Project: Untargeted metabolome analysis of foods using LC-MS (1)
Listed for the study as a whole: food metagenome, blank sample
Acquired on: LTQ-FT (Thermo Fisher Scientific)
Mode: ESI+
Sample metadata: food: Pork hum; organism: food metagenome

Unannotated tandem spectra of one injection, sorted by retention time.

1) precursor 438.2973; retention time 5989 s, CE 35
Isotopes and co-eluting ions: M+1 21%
major, > 30 %: 420.327
moderate, 10–30 %: 421.313 / 284.308
minor, ≤ 10 %: 266.296

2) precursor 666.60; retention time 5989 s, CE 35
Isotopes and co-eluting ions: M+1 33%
major, > 30 %: 648.627
moderate, 10–30 %: 630.631 / 603.311 / 581.542 / 617.884 / 635.714 / 598.899
minor, ≤ 10 %: 370.187 / 605.047 / 552.157 / 319.370 / 624.682 / 642.566 / 649.768 / 354.191 / 210.771 / 407.474 / 588.434 / 503.401 / 213.100 / 304.844 / 350.816 / 536.567 / 597.229 / 333.982 / 262.314 / 577.476 / 585.723 / 352.907 / 583.297 / 466.505 / 548.508 / 613.267 / 457.525 / 318.113 / 550.464

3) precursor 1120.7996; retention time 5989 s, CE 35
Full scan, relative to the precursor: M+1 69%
major, > 30 %: 429.133 / 696.836 / 438.428 / 738.781 / 1084.673 / 1102.893 / 883.378 / 788.488 / 1082.940 / 678.033 / 696.156 / 806.526 / 652.446 / 733.610 / 670.690
moderate, 10–30 %: 587.219 / 533.287 / 630.615 / 984.700 / 736.228 / 990.418 / 461.489 / 1060.142 / 1046.360 / 1056.532 / 639.770
minor, ≤ 10 %: 1005.878

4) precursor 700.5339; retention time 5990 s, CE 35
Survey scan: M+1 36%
major, > 30 %: 647.636 / 507.523 / 629.611 / 683.497 / 682.452 / 587.488 / 681.544 / 665.193 / 647.004
moderate, 10–30 %: 547.597 / 664.424 / 614.586 / 405.392 / 529.757 / 333.244 / 575.202 / 613.798 / 601.495 / 349.257 / 391.457 / 615.649 / 546.982 / 645.935 / 619.637 / 369.366 / 561.464 / 351.230 / 393.332 / 373.046 / 447.410 / 390.146 / 347.208 / 565.640 / 387.184
minor, ≤ 10 %: 603.330 / 489.348

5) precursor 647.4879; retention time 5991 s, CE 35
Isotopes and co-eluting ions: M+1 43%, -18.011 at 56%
major, > 30 %: 629.538
moderate, 10–30 %: 531.441 / 611.621 / 513.567 / 559.809 / 439.401 / 555.639 / 489.441 / 369.353 / 601.596 / 485.735
minor, ≤ 10 %: 231.173 / 501.348 / 293.332 / 519.576 / 505.319 / 315.388 / 545.292 / 493.103 / 477.402 / 363.254 / 459.107 / 195.236 / 399.297 / 573.596 / 517.448 / 451.144 / 351.216 / 530.512

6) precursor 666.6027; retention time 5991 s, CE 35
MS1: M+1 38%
major, > 30 %: 648.401
moderate, 10–30 %: 419.514 / 599.450 / 530.540 / 630.608 / 649.748 / 520.410 / 412.080 / 438.081 / 522.101 / 554.296
minor, ≤ 10 %: 486.187 / 282.219 / 550.929 / 400.968 / 617.483 / 532.781 / 479.363 / 660.497 / 482.368 / 488.453 / 508.777 / 582.555 / 505.469 / 613.456 / 583.695 / 596.263 / 370.409 / 228.252 / 297.271

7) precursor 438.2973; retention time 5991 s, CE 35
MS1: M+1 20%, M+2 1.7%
major, > 30 %: 420.325 / 421.287 / 284.343
moderate, 10–30 %: 285.336
minor, ≤ 10 %: 396.187 / 266.288

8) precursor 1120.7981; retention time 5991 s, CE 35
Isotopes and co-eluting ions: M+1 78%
major, > 30 %: 926.637 / 806.593 / 709.434 / 883.574 / 788.767 / 1007.869 / 1102.974 / 670.821 / 527.330 / 923.667 / 644.396 / 354.846 / 962.917
moderate, 10–30 %: 878.158 / 1074.181 / 583.197 / 773.535 / 770.537

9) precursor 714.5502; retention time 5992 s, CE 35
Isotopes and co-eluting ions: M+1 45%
major, > 30 %: 629.553 / 547.433 / 507.560 / 647.437 / 548.540 / 630.574 / 508.571 / 648.440 / 529.431
moderate, 10–30 %: 353.308 / 665.360 / 530.618 / 611.507 / 489.451 / 612.473 / 525.479 / 269.249 / 505.546 / 261.231 / 506.932
minor, ≤ 10 %: 565.108 / 566.509 / 354.348 / 437.255 / 279.325 / 472.410 / 524.602 / 454.992 / 280.097 / 350.935 / 229.266 / 335.242 / 447.428 / 201.963 / 435.470 / 424.489

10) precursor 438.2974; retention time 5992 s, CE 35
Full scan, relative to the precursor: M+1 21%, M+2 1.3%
major, > 30 %: 420.341 / 421.294
moderate, 10–30 %: 284.346

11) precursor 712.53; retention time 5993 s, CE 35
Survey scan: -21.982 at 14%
major, > 30 %: 545.514 / 645.376 / 505.477 / 627.668 / 527.519
moderate, 10–30 %: 423.450 / 693.979 / 519.427 / 666.380 / 350.915 / 517.332 / 663.535 / 501.584
minor, ≤ 10 %: 471.714 / 563.402 / 583.542 / 367.242 / 662.400 / 383.355 / 463.399 / 569.042 / 561.431 / 657.892 / 521.523 / 389.320 / 529.534 / 227.156 / 641.606 / 407.154 / 399.249 / 349.423 / 261.192 / 609.559 / 269.170 / 431.140 / 572.575

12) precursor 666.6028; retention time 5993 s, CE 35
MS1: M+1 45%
major, > 30 %: 648.403
moderate, 10–30 %: 630.511 / 411.427 / 486.536 / 620.653
minor, ≤ 10 %: 576.544 / 535.059 / 625.381 / 611.436 / 566.680 / 354.166 / 616.836 / 617.472 / 638.432 / 600.649 / 403.391 / 498.545 / 541.199 / 603.026 / 442.366 / 557.343 / 599.171 / 503.710 / 548.632 / 649.103 / 350.382 / 291.244 / 241.795 / 412.424 / 281.316 / 574.640 / 530.565 / 545.354 / 491.488 / 635.435 / 200.783

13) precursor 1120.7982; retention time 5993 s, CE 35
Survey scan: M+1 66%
major, > 30 %: 990.059 / 917.888 / 788.332 / 1102.312 / 1002.471 / 351.185 / 1024.766 / 1028.606 / 1103.471 / 443.305 / 808.776
moderate, 10–30 %: 942.934 / 1042.823 / 887.368 / 501.740

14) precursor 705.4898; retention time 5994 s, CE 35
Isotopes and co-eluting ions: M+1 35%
major, > 30 %: 409.402 / 353.292 / 605.446 / 547.436
moderate, 10–30 %: 375.379 / 687.598 / 319.313
minor, ≤ 10 %: 335.255 / 606.618 / 393.473 / 392.426 / 604.395 / 686.667 / 564.543 / 548.276 / 410.302 / 621.771 / 391.247 / 591.711 / 578.695 / 576.578 / 407.368 / 590.730 / 577.463 / 337.414 / 589.862

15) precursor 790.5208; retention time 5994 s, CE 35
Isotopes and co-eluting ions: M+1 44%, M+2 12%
major, > 30 %: 772.390 / 754.447 / 632.423 / 654.465
moderate, 10–30 %: 631.612 / 614.586 / 672.321 / 736.392 / 613.469
minor, ≤ 10 %: 773.323 / 531.487 / 761.331 / 491.382 / 545.439

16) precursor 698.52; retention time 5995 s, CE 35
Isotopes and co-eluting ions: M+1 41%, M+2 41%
major, > 30 %: 679.497 / 663.280 / 681.387 / 649.631 / 545.549 / 680.427 / 644.882 / 349.351 / 627.579 / 612.710 / 643.579 / 645.695
moderate, 10–30 %: 629.925 / 423.237 / 573.507 / 569.463 / 367.274 / 518.414 / 648.665 / 295.217 / 285.154 / 445.526 / 669.470 / 543.568 / 387.169 / 527.645 / 281.237 / 441.407 / 505.324 / 393.482 / 391.132 / 462.567 / 630.888 / 585.773 / 571.937 / 488.669

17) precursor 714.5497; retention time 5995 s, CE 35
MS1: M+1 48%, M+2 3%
major, > 30 %: 547.421 / 629.474 / 507.472 / 548.581 / 647.467 / 508.535 / 648.510 / 630.512 / 353.336
moderate, 10–30 %: 529.410 / 530.499 / 666.617 / 370.943 / 525.453 / 351.342 / 511.565 / 490.520
minor, ≤ 10 %: 611.241 / 697.150 / 464.876 / 523.404 / 227.189 / 612.645 / 665.401 / 532.565 / 541.475 / 697.771 / 662.443 / 602.756 / 531.619 / 277.184 / 354.126 / 410.431 / 269.314 / 684.449 / 473.506

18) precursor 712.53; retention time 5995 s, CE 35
major, > 30 %: 545.421 / 645.423 / 505.348 / 627.619
moderate, 10–30 %: 535.552 / 371.156 / 694.602 / 351.220 / 563.424 / 527.540 / 594.519
minor, ≤ 10 %: 445.411 / 434.046 / 551.354 / 519.316 / 596.367 / 277.163 / 259.052 / 529.444 / 423.308 / 463.424 / 511.347 / 487.036 / 677.612 / 605.618 / 659.690 / 353.277 / 455.496 / 328.184 / 449.172 / 349.188 / 663.743 / 471.481 / 405.226 / 604.929 / 352.290

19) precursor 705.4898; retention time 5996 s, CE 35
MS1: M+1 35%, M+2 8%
major, > 30 %: 409.415 / 353.259 / 605.534
moderate, 10–30 %: 547.637
minor, ≤ 10 %: 319.355 / 687.554 / 375.337 / 591.618 / 335.267 / 606.414 / 604.680 / 688.544 / 548.495 / 393.449 / 354.336 / 481.202 / 686.875 / 579.622 / 564.577 / 576.556 / 621.487 / 643.563 / 547.031

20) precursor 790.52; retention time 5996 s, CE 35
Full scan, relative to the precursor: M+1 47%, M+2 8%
major, > 30 %: 772.459 / 754.507 / 654.411 / 632.401 / 672.443
moderate, 10–30 %: 614.581 / 631.716 / 613.245 / 771.780 / 491.600 / 613.962
minor, ≤ 10 %: 736.378 / 753.877 / 702.742 / 531.526 / 773.190 / 770.635 / 336.083 / 494.397 / 352.943

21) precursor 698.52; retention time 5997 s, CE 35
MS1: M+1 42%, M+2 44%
major, > 30 %: 681.368 / 373.189 / 663.902 / 383.410 / 679.462 / 545.631 / 540.104 / 631.829 / 569.201 / 415.436 / 642.835
moderate, 10–30 %: 423.312 / 445.448 / 627.633 / 667.522 / 645.661 / 527.806 / 613.559 / 565.764 / 535.301 / 239.013 / 573.453 / 624.823 / 389.241 / 523.316 / 655.559 / 507.568 / 617.426 / 513.335 / 519.335 / 587.420 / 585.712 / 680.221 / 549.405
minor, ≤ 10 %: 370.095 / 612.562

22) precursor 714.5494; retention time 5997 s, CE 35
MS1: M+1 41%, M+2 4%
major, > 30 %: 507.386 / 547.368 / 629.447 / 630.552 / 648.515 / 647.478 / 508.471 / 548.451 / 530.456
moderate, 10–30 %: 529.380 / 697.291 / 611.536 / 353.302 / 665.453 / 490.431 / 612.549
minor, ≤ 10 %: 523.398 / 525.655 / 447.821 / 471.230 / 369.039 / 351.315 / 524.605 / 464.315 / 489.258 / 666.594 / 566.443 / 683.880 / 532.501 / 699.974 / 505.223 / 679.210 / 499.421 / 331.243 / 278.053 / 594.570

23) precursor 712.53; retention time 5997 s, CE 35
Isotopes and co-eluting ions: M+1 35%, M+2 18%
major, > 30 %: 545.460 / 645.534 / 627.497 / 505.525 / 527.625 / 463.382
moderate, 10–30 %: 423.428 / 563.410 / 644.241 / 694.424 / 693.678 / 517.283
minor, ≤ 10 %: 229.141 / 663.250 / 531.638 / 617.682 / 687.872 / 431.454 / 681.548 / 353.268 / 559.509 / 369.318 / 269.176 / 486.753 / 641.810 / 666.086 / 350.855 / 241.305 / 327.361 / 523.354 / 615.687 / 367.280 / 227.134 / 230.914 / 445.295 / 349.205

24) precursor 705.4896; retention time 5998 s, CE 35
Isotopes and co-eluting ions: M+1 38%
major, > 30 %: 409.359 / 353.275 / 547.435 / 605.496
moderate, 10–30 %: 687.532 / 319.312 / 606.522
minor, ≤ 10 %: 375.286 / 392.403 / 410.470 / 591.474 / 604.495 / 391.211 / 564.502 / 548.347 / 335.345 / 336.287 / 354.376 / 688.662 / 337.331 / 393.407 / 578.607 / 669.514 / 621.416 / 575.712 / 533.344 / 351.262

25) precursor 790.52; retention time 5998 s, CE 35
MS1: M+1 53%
major, > 30 %: 772.342 / 754.557 / 654.545 / 632.508
moderate, 10–30 %: 672.433 / 631.719 / 614.500 / 736.694 / 613.788
minor, ≤ 10 %: 531.508 / 736.049 / 505.516 / 753.353 / 474.261 / 755.800 / 759.732 / 746.533 / 484.537 / 260.980

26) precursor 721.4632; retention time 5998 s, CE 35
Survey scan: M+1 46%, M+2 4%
major, > 30 %: 703.704 / 659.619 / 425.217 / 653.519 / 369.259
moderate, 10–30 %: 651.636 / 255.090 / 563.421 / 702.529 / 343.135 / 591.609 / 685.215 / 349.103 / 506.025 / 654.383 / 663.128 / 449.252 / 677.369 / 602.327 / 593.189 / 466.469 / 617.248 / 580.530 / 397.015 / 621.691 / 517.384 / 610.009 / 589.221
minor, ≤ 10 %: 675.591 / 539.466 / 392.484 / 353.157 / 564.158 / 628.809 / 368.223 / 677.984

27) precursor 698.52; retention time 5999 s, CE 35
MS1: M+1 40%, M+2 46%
major, > 30 %: 680.502 / 423.376 / 663.655 / 645.527 / 681.490 / 552.787 / 267.240 / 349.364 / 557.719 / 613.666
moderate, 10–30 %: 633.469 / 627.771 / 631.401 / 431.306 / 653.510 / 368.313 / 513.395 / 515.623 / 409.331
minor, ≤ 10 %: 665.959 / 559.432 / 466.861 / 382.844 / 551.755 / 573.226 / 682.151 / 545.553

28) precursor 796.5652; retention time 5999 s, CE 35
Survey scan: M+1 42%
major, > 30 %: 778.741 / 777.790
moderate, 10–30 %: 629.602 / 547.334 / 760.867 / 647.567 / 638.556 / 681.658 / 665.451 / 459.689 / 548.506 / 678.569 / 758.645
minor, ≤ 10 %: 549.242 / 695.684 / 352.951 / 743.656 / 669.404 / 506.510 / 668.487 / 692.180 / 657.499 / 420.420 / 279.225 / 649.045 / 529.553 / 703.970 / 371.381 / 546.374 / 466.276 / 297.227 / 664.266 / 649.946 / 637.525 / 542.989 / 513.347

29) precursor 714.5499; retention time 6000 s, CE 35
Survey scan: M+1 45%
major, > 30 %: 547.587 / 629.580 / 507.349 / 647.502 / 529.563 / 546.813
moderate, 10–30 %: 353.168 / 646.822 / 489.401 / 611.665 / 525.382 / 351.250
minor, ≤ 10 %: 545.428 / 505.411 / 369.323 / 665.342 / 564.849 / 295.362 / 407.363 / 283.182 / 523.075 / 611.018 / 528.381 / 227.237 / 561.600 / 335.358 / 269.231 / 527.230 / 435.453 / 695.946 / 515.459 / 354.254 / 593.725 / 683.154 / 381.228 / 601.771

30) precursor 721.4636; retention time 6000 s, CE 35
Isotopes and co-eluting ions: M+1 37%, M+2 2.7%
major, > 30 %: 702.704 / 677.736 / 425.336
moderate, 10–30 %: 607.483 / 510.747 / 506.280 / 514.180 / 319.381 / 516.448 / 418.231 / 704.315 / 558.772 / 439.488 / 475.764 / 640.383 / 474.396
minor, ≤ 10 %: 368.079 / 537.537 / 565.273 / 316.146 / 548.608

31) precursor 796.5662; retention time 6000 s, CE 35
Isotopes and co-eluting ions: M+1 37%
major, > 30 %: 778.148 / 760.750 / 778.888 / 629.714
moderate, 10–30 %: 507.685 / 642.878 / 679.547 / 736.440 / 574.557 / 647.806 / 530.006 / 410.453 / 585.994 / 753.752 / 692.665 / 442.037 / 643.805 / 638.522
minor, ≤ 10 %: 523.118 / 547.533 / 546.368 / 737.463 / 517.707 / 552.337 / 420.129 / 569.166 / 728.060 / 765.693 / 734.265 / 590.620 / 576.321 / 678.775 / 255.253 / 371.235 / 266.172 / 716.697

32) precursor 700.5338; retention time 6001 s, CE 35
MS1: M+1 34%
major, > 30 %: 589.531 / 563.482 / 685.413 / 603.535 / 391.364
moderate, 10–30 %: 577.539 / 684.500 / 587.643 / 351.306 / 573.697 / 617.704 / 618.876 / 531.689 / 353.236 / 666.895 / 556.430 / 635.254 / 591.511 / 407.742 / 602.738 / 683.680 / 489.422 / 432.368 / 545.344 / 349.129 / 367.376
minor, ≤ 10 %: 615.430 / 483.457 / 415.445 / 405.268 / 547.429 / 610.179 / 406.212 / 333.301 / 593.554 / 611.049

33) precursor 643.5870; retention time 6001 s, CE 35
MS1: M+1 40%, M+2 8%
major, > 30 %: 463.396 / 625.497
moderate, 10–30 %: 283.174 / 607.567
minor, ≤ 10 %: 557.109 / 626.372 / 391.375 / 499.858 / 271.300 / 574.415 / 464.455 / 519.707 / 389.126 / 594.712 / 437.456 / 245.103 / 470.124 / 522.039 / 402.357 / 569.496 / 420.352 / 456.726 / 449.463 / 573.560 / 543.435 / 489.252 / 598.253 / 613.715 / 471.437 / 563.605 / 477.843 / 575.743 / 403.381 / 539.375 / 585.309 / 371.973

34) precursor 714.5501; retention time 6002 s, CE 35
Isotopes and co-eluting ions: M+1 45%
major, > 30 %: 547.470 / 507.326 / 647.438 / 629.617 / 529.408
moderate, 10–30 %: 353.405 / 611.468 / 489.441 / 525.106 / 546.393 / 565.126
minor, ≤ 10 %: 351.306 / 665.532 / 505.515 / 545.553 / 696.521 / 646.578 / 679.504 / 695.742 / 369.045 / 628.543 / 523.459 / 511.491 / 683.300 / 335.242 / 475.519 / 352.759 / 499.520 / 283.188 / 419.243 / 279.200 / 507.953 / 531.528 / 423.508 / 303.274 / 517.549

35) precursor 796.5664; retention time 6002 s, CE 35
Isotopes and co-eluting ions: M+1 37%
major, > 30 %: 778.256
moderate, 10–30 %: 647.459 / 735.187 / 752.813 / 760.743 / 283.353 / 580.463 / 428.378 / 547.493 / 779.396 / 603.641
minor, ≤ 10 %: 508.598 / 732.286 / 505.339 / 696.837 / 629.594 / 637.485 / 636.675 / 285.862 / 328.350 / 435.469 / 667.509 / 409.364 / 529.223 / 505.954 / 693.615 / 616.837 / 591.448 / 599.566 / 496.453 / 543.659 / 313.227 / 335.348 / 628.261 / 576.529 / 462.878

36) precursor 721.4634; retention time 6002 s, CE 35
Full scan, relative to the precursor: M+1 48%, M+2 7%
major, > 30 %: 592.609 / 353.250 / 596.877 / 702.592 / 609.754 / 661.514
moderate, 10–30 %: 703.818 / 531.462 / 576.361 / 707.216

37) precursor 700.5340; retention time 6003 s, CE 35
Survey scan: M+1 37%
major, > 30 %: 603.621 / 685.261 / 563.483 / 589.401 / 391.365 / 335.332 / 407.337
moderate, 10–30 %: 353.147 / 683.591 / 333.300 / 389.393 / 575.469 / 577.444 / 615.778 / 653.690 / 591.438 / 585.580 / 573.659 / 597.518 / 561.487 / 602.544 / 649.609
minor, ≤ 10 %: 587.321 / 315.197 / 559.478 / 442.420 / 639.723 / 397.021 / 503.399 / 617.420 / 349.191 / 610.255 / 433.133 / 642.532 / 667.447 / 351.375

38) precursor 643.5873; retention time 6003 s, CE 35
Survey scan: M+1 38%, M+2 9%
major, > 30 %: 463.446 / 625.328 / 543.636
moderate, 10–30 %: 576.380 / 541.467 / 626.193 / 536.601 / 361.057 / 293.081
minor, ≤ 10 %: 402.390 / 461.292 / 307.215 / 598.624 / 615.546

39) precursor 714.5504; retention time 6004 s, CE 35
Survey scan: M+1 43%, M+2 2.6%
major, > 30 %: 547.555 / 629.552 / 507.594 / 647.586 / 529.526
moderate, 10–30 %: 546.696 / 611.567 / 506.965 / 646.672 / 565.359
minor, ≤ 10 %: 353.340 / 525.373 / 351.406 / 545.414 / 523.536 / 665.437 / 528.418 / 269.320 / 295.219 / 628.413 / 696.522 / 229.190 / 253.171 / 695.499 / 683.507 / 227.185 / 279.323 / 409.353 / 407.471 / 505.436 / 664.366 / 447.320 / 471.525 / 449.510 / 564.110 / 424.386

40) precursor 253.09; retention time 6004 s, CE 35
major, > 30 %: 151.019 / 235.271
moderate, 10–30 %: 238.119
minor, ≤ 10 %: 147.026 / 239.034 / 225.088 / 168.920 / 234.270 / 123.053 / 110.976 / 129.064 / 185.084 / 96.911 / 151.910 / 179.044 / 169.931 / 154.928 / 94.913 / 167.073 / 211.073 / 197.208
